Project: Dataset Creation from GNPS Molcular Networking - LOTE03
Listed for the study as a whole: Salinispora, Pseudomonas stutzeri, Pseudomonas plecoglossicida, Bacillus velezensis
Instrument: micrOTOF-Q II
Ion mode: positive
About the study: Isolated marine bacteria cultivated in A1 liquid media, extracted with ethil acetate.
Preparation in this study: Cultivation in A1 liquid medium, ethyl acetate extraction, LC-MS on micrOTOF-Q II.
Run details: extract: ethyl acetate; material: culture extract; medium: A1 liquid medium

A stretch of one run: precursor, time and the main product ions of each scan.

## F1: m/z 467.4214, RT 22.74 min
{"masses": [91.051,95.072,145.086,277.129,277.201,288.101,289.244,291.243,305.014,305.262,313.206,314.990,337.210,390.093,421.288,433.306,465.334,467.416],
 "heights": [3,3,2,2,2,2,3,12,2,2,2,2,2,2,3,3,5,100]}

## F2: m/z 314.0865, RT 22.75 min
{"masses": [100.062,105.079,107.044,109.098,254.080,256.094,269.094,270.197,278.208,279.278,282.105,296.178,296.326,297.172,297.336,312.111,312.341,314.090],
 "heights": [16,14,18,19,14,15,15,14,24,14,20,21,100,17,26,17,19,24]}

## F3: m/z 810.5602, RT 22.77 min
{"masses": [309.199,310.194,371.224,429.242,467.349,511.367,515.367,523.269,555.382,599.404,643.432,644.430,731.513,732.476,793.533,794.523,795.534,810.558],
 "heights": [15,8,8,9,8,9,8,7,8,12,11,11,8,8,32,49,16,100]}

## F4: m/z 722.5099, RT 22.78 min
{"masses": [289.223,290.232,291.244,292.241,309.197,353.220,423.308,430.311,431.312,442.260,555.371,585.384,687.447,688.459,705.477,706.492,720.512,722.515],
 "heights": [26,15,57,14,10,12,9,10,11,14,15,28,16,11,62,28,23,100]}

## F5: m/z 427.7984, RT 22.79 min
{"masses": [93.072,107.078,275.039,289.279,290.213,291.254,292.236,331.092,365.269,371.326,380.124,381.076,391.288,393.153,406.276,410.259,411.295,426.231],
 "heights": [46,75,38,48,55,100,76,43,50,35,44,35,36,37,34,42,59,69]}

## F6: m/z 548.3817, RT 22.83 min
{"masses": [96.039,97.042,98.052,126.054,264.198,276.194,282.209,283.211,294.206,295.206,324.214,325.216,342.227,343.227,360.243,361.237,530.363,531.367],
 "heights": [19,4,6,5,7,5,13,5,38,8,42,7,100,21,19,7,66,26]}

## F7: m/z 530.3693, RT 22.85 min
{"masses": [96.043,98.984,267.181,283.177,289.221,291.214,294.199,324.208,342.229,368.137,370.356,401.278,415.192,451.311,455.286,457.265,495.267,512.422],
 "heights": [42,77,32,31,97,38,46,60,100,36,41,57,44,42,31,32,33,38]}

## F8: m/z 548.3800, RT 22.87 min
{"masses": [96.039,97.018,105.069,109.027,126.052,144.068,276.205,282.204,289.219,294.205,295.206,324.212,325.228,342.223,343.227,360.239,530.364,531.368],
 "heights": [20,5,5,5,12,8,5,22,5,38,10,35,6,100,15,21,64,17]}

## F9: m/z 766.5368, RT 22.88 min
{"masses": [133.085,289.221,309.197,339.280,353.214,423.307,462.314,467.323,480.308,481.305,511.360,555.393,599.414,600.417,749.509,750.504,751.508,766.528],
 "heights": [4,5,5,6,5,5,6,4,24,7,6,7,11,4,25,17,5,100]}

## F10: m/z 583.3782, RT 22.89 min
{"masses": [107.077,273.181,289.236,290.229,294.221,297.133,311.219,313.238,320.226,337.260,338.238,339.283,355.261,356.271,373.275,530.324,549.496,580.440],
 "heights": [11,7,25,10,6,9,7,5,6,9,6,6,100,26,39,7,11,7]}

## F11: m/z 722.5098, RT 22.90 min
{"masses": [289.223,291.242,309.177,353.233,397.230,423.302,437.273,441.255,467.342,511.367,555.403,599.410,600.415,705.467,706.480,707.481,720.526,722.506],
 "heights": [27,6,5,6,6,12,5,5,13,11,11,5,5,33,22,8,15,100]}

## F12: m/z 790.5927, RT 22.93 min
{"masses": [95.084,109.098,291.213,309.217,339.273,349.259,407.289,459.239,465.337,483.357,603.536,604.537,604.703,605.562,773.561,774.557,775.530,790.590],
 "heights": [6,6,13,6,10,15,8,5,9,6,69,23,5,8,19,18,5,100]}

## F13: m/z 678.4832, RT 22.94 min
{"masses": [289.225,309.195,313.100,323.192,373.211,379.301,380.290,385.230,388.088,391.219,511.366,555.397,599.390,643.461,644.443,661.448,662.453,676.369],
 "heights": [100,29,20,20,24,23,24,18,21,21,24,27,25,27,18,92,68,26]}

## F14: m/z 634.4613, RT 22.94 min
{"masses": [289.223,291.233,297.162,331.214,335.240,341.222,345.199,347.196,354.224,379.273,423.305,467.328,541.365,599.439,600.373,601.398,617.413,634.453],
 "heights": [49,21,21,23,34,39,19,23,27,26,34,28,20,41,23,24,87,100]}

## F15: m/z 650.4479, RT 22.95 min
{"masses": [106.059,121.097,279.160,289.225,290.227,291.234,311.122,345.289,355.176,367.336,440.348,488.355,509.445,591.419,633.427,634.401,635.361,650.441],
 "heights": [15,13,13,100,24,25,14,14,12,15,12,21,19,13,38,24,15,76]}

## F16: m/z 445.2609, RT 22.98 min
{"masses": [107.069,117.068,277.215,285.195,291.223,311.214,315.100,327.237,345.224,382.049,401.298,410.258,425.315,426.358,427.324,428.349,443.149,443.292],
 "heights": [52,42,51,48,66,66,57,45,53,41,53,50,51,100,98,50,84,84]}

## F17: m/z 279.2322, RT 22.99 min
{"masses": [91.048,93.068,95.082,105.074,106.071,107.059,109.091,110.094,110.131,115.048,119.094,121.091,130.058,144.050,149.016,162.905,261.231,277.145],
 "heights": [100,46,65,49,24,21,19,19,20,21,29,20,32,20,18,16,40,26]}

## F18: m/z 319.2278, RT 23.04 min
{"masses": [91.028,95.081,101.058,106.079,109.109,143.073,159.129,271.137,277.220,282.262,289.228,290.222,291.091,293.192,301.201,303.260,304.166,319.224],
 "heights": [15,12,12,13,24,11,10,11,11,9,42,7,11,10,26,17,7,100]}

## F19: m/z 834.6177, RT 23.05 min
{"masses": [285.230,291.250,355.078,391.214,395.362,399.268,425.155,428.096,469.183,481.316,490.317,515.345,548.395,699.378,790.314,818.585,820.584,834.617],
 "heights": [32,23,21,30,22,23,21,20,21,22,31,33,30,34,28,28,22,100]}

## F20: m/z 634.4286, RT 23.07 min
{"masses": [94.058,289.229,291.241,345.205,346.211,424.342,436.346,437.347,454.351,455.353,456.356,467.330,472.362,511.359,616.407,617.424,618.413,632.369],
 "heights": [4,8,3,15,3,7,7,4,100,30,5,2,3,2,3,7,2,2]}

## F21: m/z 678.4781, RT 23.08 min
{"masses": [105.065,133.089,289.217,309.185,335.253,379.277,423.310,454.345,455.361,456.366,457.361,467.342,511.359,555.390,661.457,662.457,663.449,678.475],
 "heights": [22,13,19,18,21,25,12,38,13,43,13,15,21,16,69,29,16,100]}

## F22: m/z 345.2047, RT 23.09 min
{"masses": [105.054,173.014,253.207,273.211,281.264,289.210,291.212,309.206,311.198,325.285,326.066,326.226,327.203,329.104,329.280,343.175,343.303,345.204],
 "heights": [11,16,9,11,9,23,9,18,15,12,10,15,28,9,12,9,39,100]}

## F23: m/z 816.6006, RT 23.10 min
{"masses": [291.231,338.262,355.265,355.379,356.258,371.226,407.225,469.187,491.235,527.348,528.365,529.257,529.403,531.245,599.315,764.526,799.545,800.588],
 "heights": [61,15,100,20,37,24,18,16,19,40,24,22,20,51,16,22,14,33]}

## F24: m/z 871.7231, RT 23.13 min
{"masses": [291.244,292.247,293.249,581.479,582.483,583.486,584.483],
 "heights": [100,65,12,26,51,21,3]}

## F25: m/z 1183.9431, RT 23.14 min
{"masses": [313.225,314.230,315.233,354.252,355.253,603.462,604.466,605.466,893.698,894.701,895.706],
 "heights": [100,20,2,15,4,100,42,9,20,12,4]}

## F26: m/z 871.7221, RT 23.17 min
{"masses": [291.244,292.248,293.251,581.481,582.483,583.488,584.486],
 "heights": [100,67,14,31,61,27,3]}

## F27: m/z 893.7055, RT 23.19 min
{"masses": [110.063,291.247,293.241,313.229,314.229,315.237,316.203,354.249,355.250,467.315,603.459,604.465,605.465,606.160,606.460,606.640,657.780,719.667],
 "heights": [6,26,6,100,84,26,6,21,45,6,49,94,52,9,10,7,8,6]}

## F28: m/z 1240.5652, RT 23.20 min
{"masses": [155.082,259.114,291.246,327.150,345.156,367.166,371.223,413.193,431.207,581.480,603.256,603.493,656.393,657.404,658.439,661.476,663.433,1240.571],
 "heights": [16,11,26,14,35,8,22,9,12,13,8,8,11,14,9,18,11,100]}

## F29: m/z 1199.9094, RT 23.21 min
{"masses": [329.199,330.203,331.199,619.436,620.439,621.435,622.438,909.665,910.671],
 "heights": [100,18,9,83,28,12,3,5,2]}

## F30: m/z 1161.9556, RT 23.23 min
{"masses": [291.244,292.247,293.250,581.480,582.483,583.486,871.716,872.722],
 "heights": [100,20,2,97,37,7,5,2]}

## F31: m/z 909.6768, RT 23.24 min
{"masses": [291.243,292.233,329.194,330.210,331.201,343.112,395.342,423.304,425.157,445.288,482.457,502.219,582.466,619.423,622.316,623.456,624.379,639.447],
 "heights": [69,42,100,45,100,16,23,18,23,17,16,17,16,25,24,16,17,22]}

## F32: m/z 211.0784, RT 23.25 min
{"masses": [53.922,86.085,98.042,99.921,114.970,115.053,116.054,117.043,140.039,169.079],
 "heights": [7,17,8,8,3,100,44,15,14,16]}

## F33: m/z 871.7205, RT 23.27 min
{"masses": [291.245,292.248,293.250,581.480,582.483,583.487,584.489],
 "heights": [100,68,13,34,62,29,4]}

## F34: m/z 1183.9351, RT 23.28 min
{"masses": [313.226,314.229,354.253,603.461,604.465,605.465,893.697,894.700,895.706],
 "heights": [100,20,8,95,42,9,22,13,4]}

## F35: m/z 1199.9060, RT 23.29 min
{"masses": [329.200,330.202,331.199,619.434,620.439,621.436,622.433,909.670,910.683],
 "heights": [99,19,10,100,34,13,4,5,2]}

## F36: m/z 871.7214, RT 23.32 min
{"masses": [291.244,292.247,293.250,581.481,582.483,583.487,584.490],
 "heights": [100,66,13,30,59,25,3]}

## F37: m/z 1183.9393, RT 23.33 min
{"masses": [313.226,314.229,315.230,354.252,355.255,603.461,604.464,605.467,893.696,894.699,895.707],
 "heights": [100,20,2,12,2,94,38,7,19,11,3]}

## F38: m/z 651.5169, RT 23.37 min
{"masses": [273.231,274.237,291.245,292.245,343.273,344.280,361.284,362.288,363.287,633.418],
 "heights": [12,2,14,2,47,14,100,27,4,4]}

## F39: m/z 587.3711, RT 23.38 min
{"masses": [103.044,105.066,106.070,133.090,273.236,291.242,292.244,293.240,294.245,298.350,373.204,383.232,429.235,459.312,460.317,569.385,570.393,571.375],
 "heights": [13,83,10,4,11,100,23,11,9,11,4,5,8,13,7,13,7,5]}

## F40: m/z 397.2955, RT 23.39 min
{"masses": [106.078,110.068,113.044,133.092,146.091,272.167,291.075,291.235,293.112,298.225,311.294,333.223,361.278,377.274,380.386,381.280,383.176,395.294],
 "heights": [14,7,6,6,7,5,8,9,7,7,100,6,8,7,5,6,6,10]}

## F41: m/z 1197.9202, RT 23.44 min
{"masses": [313.225,314.228,327.204,328.205,329.199,330.198,354.250,355.261,368.224,603.460,604.466,605.460,617.439,618.446,619.439,620.440,893.688,907.674],
 "heights": [100,22,28,6,30,7,27,6,7,72,27,5,50,16,22,7,8,9]}

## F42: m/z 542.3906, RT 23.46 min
{"masses": [103.035,105.066,117.084,121.062,273.249,291.245,295.179,313.217,339.200,341.187,367.193,385.203,386.207,467.345,525.356,526.367,527.355,542.385],
 "heights": [79,79,9,11,17,34,9,8,24,11,14,54,17,13,84,31,9,100]}

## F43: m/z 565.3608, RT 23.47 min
{"masses": [103.054,105.065,106.068,269.153,270.162,275.121,291.242,292.249,293.243,313.163,353.218,373.208,419.231,421.272,489.282,546.343,547.347,563.323],
 "heights": [8,95,11,7,4,4,100,21,6,3,6,8,5,3,4,7,4,20]}

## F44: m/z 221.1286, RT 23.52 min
{"masses": [91.048,95.052,96.931,103.065,104.060,105.064,107.083,114.961,119.082,124.158,144.901,161.085,179.092],
 "heights": [66,53,48,84,34,100,27,12,8,20,22,39,14]}

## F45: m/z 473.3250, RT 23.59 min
{"masses": [275.177,277.210,291.252,292.243,311.199,325.275,331.171,343.240,344.244,352.287,354.172,397.312,428.276,454.423,455.307,456.317,458.283,471.350],
 "heights": [18,19,100,21,22,20,79,52,23,19,19,18,21,18,56,32,24,38]}

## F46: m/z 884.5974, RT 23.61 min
{"masses": [289.218,291.251,292.253,307.092,313.264,317.188,353.199,365.111,389.267,421.261,429.373,433.189,517.223,530.326,587.212,631.330,645.037,868.554],
 "heights": [31,100,80,32,33,34,37,41,36,32,34,41,33,33,37,32,36,62]}

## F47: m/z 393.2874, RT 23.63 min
{"masses": [105.066,106.078,120.042,122.017,276.191,285.125,291.258,316.158,330.249,343.104,350.178,357.205,358.247,375.279,376.214,376.406,377.312,378.329],
 "heights": [91,63,65,75,85,63,76,81,100,60,60,65,88,60,81,62,60,59]}

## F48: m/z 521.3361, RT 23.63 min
{"masses": [91.045,103.044,105.066,106.070,115.067,291.244,295.164,308.225,313.182,357.271,373.207,375.194,401.217,433.257,485.308,501.359,502.341,519.379],
 "heights": [5,11,100,10,5,20,5,6,7,5,7,9,5,5,5,8,10,6]}

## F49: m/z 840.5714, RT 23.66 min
{"masses": [133.092,277.214,291.231,292.230,343.126,371.232,423.278,480.206,514.362,535.422,544.229,550.371,551.423,633.374,823.517,824.535,825.639,840.567],
 "heights": [15,8,15,7,5,7,6,6,12,6,8,8,6,7,16,34,6,100]}

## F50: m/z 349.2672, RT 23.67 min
{"masses": [102.109,117.054,264.013,284.242,291.243,292.245,296.216,300.091,304.195,305.222,313.182,313.284,317.282,321.142,323.256,329.215,347.241,347.399],
 "heights": [19,18,17,18,100,20,21,17,17,16,20,29,17,17,20,19,35,22]}

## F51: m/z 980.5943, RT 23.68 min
{"masses": [103.058,105.066,106.072,291.245,292.227,313.224,353.190,373.216,374.194,401.191,403.259,669.402,691.444,845.512,860.472,963.593,964.552,965.610],
 "heights": [23,100,59,29,17,17,19,17,18,24,18,17,16,22,20,21,39,28]}

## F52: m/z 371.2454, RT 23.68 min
{"masses": [95.076,107.046,112.035,208.948,271.060,291.219,320.091,320.273,324.322,325.314,335.207,337.209,351.140,352.319,353.264,369.171,369.369,371.245],
 "heights": [2,2,1,1,2,11,2,1,14,2,4,2,1,2,3,1,10,100]}

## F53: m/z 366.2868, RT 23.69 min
{"masses": [103.036,107.075,121.049,124.039,127.160,163.081,273.235,274.233,303.254,320.204,324.332,329.255,331.266,333.165,349.299,350.275,351.249,364.200],
 "heights": [90,17,12,10,10,9,61,25,10,10,10,11,11,10,100,26,20,10]}

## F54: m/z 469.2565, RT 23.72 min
{"masses": [95.081,259.105,291.241,292.246,313.215,341.150,352.686,407.258,424.338,434.251,437.193,447.167,451.351,452.399,453.337,454.235,467.237,469.255],
 "heights": [2,1,7,1,2,1,1,1,1,1,1,1,1,1,1,1,12,100]}

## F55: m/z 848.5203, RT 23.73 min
{"masses": [105.063,106.079,291.242,299.252,344.137,373.279,384.699,387.116,405.265,419.243,491.150,545.333,558.367,559.376,561.483,603.555,832.514,848.521],
 "heights": [97,22,100,97,19,21,22,20,20,22,19,20,37,41,20,22,81,56]}

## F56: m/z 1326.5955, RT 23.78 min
{"masses": [155.070,156.076,259.111,327.143,328.142,345.152,346.161,363.171,413.181,414.168,431.193,432.187,499.221,500.213,517.231,549.321,603.246,1326.593],
 "heights": [48,5,8,88,21,70,10,7,22,10,34,6,9,7,9,5,5,100]}

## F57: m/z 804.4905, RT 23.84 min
{"masses": [285.095,327.152,359.133,361.304,412.372,436.415,485.234,514.432,515.411,517.241,517.368,535.478,549.493,593.381,605.280,787.456,788.453,804.498],
 "heights": [22,28,49,24,24,29,27,28,22,25,35,24,27,22,23,34,61,100]}

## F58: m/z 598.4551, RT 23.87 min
{"masses": [99.074,105.056,117.088,118.080,283.188,291.233,292.249,293.226,305.206,309.139,331.243,401.229,561.452,581.434,582.431,583.441,596.421,598.451],
 "heights": [16,16,17,15,12,67,19,12,13,11,17,14,11,56,23,13,20,100]}

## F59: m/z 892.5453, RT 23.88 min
{"masses": [105.065,106.076,109.117,252.131,299.254,320.186,355.220,356.339,413.258,469.277,549.341,553.378,603.412,605.465,626.403,637.433,650.989,877.543],
 "heights": [100,24,13,13,17,13,13,13,13,12,17,14,17,17,13,14,17,24]}

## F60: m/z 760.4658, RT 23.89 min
{"masses": [105.065,121.059,291.240,373.223,375.219,467.227,468.250,469.257,470.255,471.272,639.361,743.436,744.434,745.427,747.469,757.468,758.462,760.462],
 "heights": [27,9,25,12,8,8,11,62,26,9,11,46,27,8,8,25,37,100]}

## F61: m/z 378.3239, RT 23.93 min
{"masses": [95.079,96.039,145.122,285.090,287.201,291.253,292.311,313.260,317.232,342.305,343.296,358.269,361.097,361.275,363.276,376.049,376.172,376.304],
 "heights": [16,16,100,15,25,36,16,16,25,16,24,35,18,65,18,19,16,47]}

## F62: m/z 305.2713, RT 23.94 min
{"masses": [105.064,111.071,129.060,131.073,248.051,261.051,271.085,275.137,279.096,285.110,286.180,287.085,287.212,289.255,290.111,290.251,292.299,303.107],
 "heights": [83,40,42,32,23,37,39,50,48,38,32,53,100,34,81,30,22,47]}

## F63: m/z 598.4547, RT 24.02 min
{"masses": [99.075,117.083,157.128,273.203,291.231,293.201,311.290,325.222,331.258,332.262,367.282,389.296,399.321,401.237,581.419,582.416,583.419,598.453],
 "heights": [8,17,14,10,25,8,27,8,12,9,11,8,8,10,60,26,11,100]}

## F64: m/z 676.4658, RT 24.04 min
{"masses": [103.050,105.066,121.060,291.243,292.242,333.232,377.259,421.288,496.345,535.313,553.328,615.407,657.404,659.434,660.449,661.433,674.434,676.461],
 "heights": [3,7,4,21,4,7,4,4,4,9,3,4,3,44,23,10,4,100]}

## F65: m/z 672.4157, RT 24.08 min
{"masses": [105.063,133.080,291.232,292.252,327.183,359.094,372.268,375.093,535.321,551.322,552.317,553.314,655.376,656.387,657.396,659.422,669.405,670.422],
 "heights": [100,17,25,14,15,14,13,12,12,63,29,13,69,50,14,14,24,39]}

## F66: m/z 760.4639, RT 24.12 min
{"masses": [103.048,105.068,106.065,121.062,291.244,309.183,329.196,353.205,373.217,461.263,505.291,639.369,640.372,743.436,744.432,745.440,758.471,760.465],
 "heights": [3,49,7,6,6,3,3,3,6,2,2,20,5,42,23,6,3,100]}

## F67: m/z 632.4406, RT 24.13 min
{"masses": [105.069,121.062,289.217,291.247,309.206,327.213,333.226,334.231,353.215,421.305,491.279,492.295,571.379,614.393,615.406,616.413,617.404,630.400],
 "heights": [6,5,16,15,6,5,8,9,6,5,31,7,6,5,100,39,11,6]}

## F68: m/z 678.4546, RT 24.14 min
{"masses": [121.073,266.077,291.230,311.128,333.242,334.211,335.249,336.252,360.184,377.215,387.237,479.381,521.369,535.466,659.447,660.417,661.434,676.459],
 "heights": [16,13,90,14,16,15,17,13,14,37,12,13,12,26,71,46,14,100]}

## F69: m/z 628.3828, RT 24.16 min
{"masses": [105.067,106.065,328.174,353.285,354.305,373.205,403.249,463.351,491.292,507.294,508.295,572.345,611.363,612.369,615.399,625.383,626.398,628.385],
 "heights": [100,12,17,11,13,25,17,14,20,64,27,17,66,26,51,58,59,46]}

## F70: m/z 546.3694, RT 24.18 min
{"masses": [133.069,271.213,277.210,289.221,290.208,291.234,327.231,333.242,355.260,377.246,421.309,439.282,441.292,483.318,509.342,527.353,528.367,544.384],
 "heights": [15,14,11,48,16,33,11,20,13,18,19,14,13,12,11,100,21,22]}

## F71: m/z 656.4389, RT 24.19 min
{"masses": [121.056,135.102,291.238,292.232,293.235,308.727,317.251,335.238,353.220,354.238,365.141,369.348,443.253,461.356,607.405,640.445,654.269,654.568],
 "heights": [9,9,100,10,10,11,10,17,11,10,8,15,8,13,10,10,14,9]}

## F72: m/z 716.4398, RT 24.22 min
{"masses": [101.058,105.066,106.069,291.235,309.182,313.179,327.175,373.214,575.504,576.506,595.345,596.354,597.345,699.407,700.401,701.415,703.446,716.436],
 "heights": [6,57,6,6,5,6,5,10,21,12,41,11,5,62,23,8,5,100]}

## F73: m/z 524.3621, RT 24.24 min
{"masses": [113.055,121.083,291.222,292.224,299.182,309.194,310.203,311.120,313.117,317.232,327.198,341.192,359.260,409.281,461.313,463.280,508.447,522.358],
 "heights": [37,26,100,27,21,21,20,32,19,25,37,28,28,21,21,26,26,43]}

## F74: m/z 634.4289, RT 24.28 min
{"masses": [91.044,121.061,271.166,279.179,289.212,291.239,292.242,327.221,353.229,417.338,429.271,458.355,493.389,615.403,616.409,617.415,632.427,634.429],
 "heights": [12,11,10,14,14,100,14,10,16,15,11,13,10,53,54,11,84,27]}
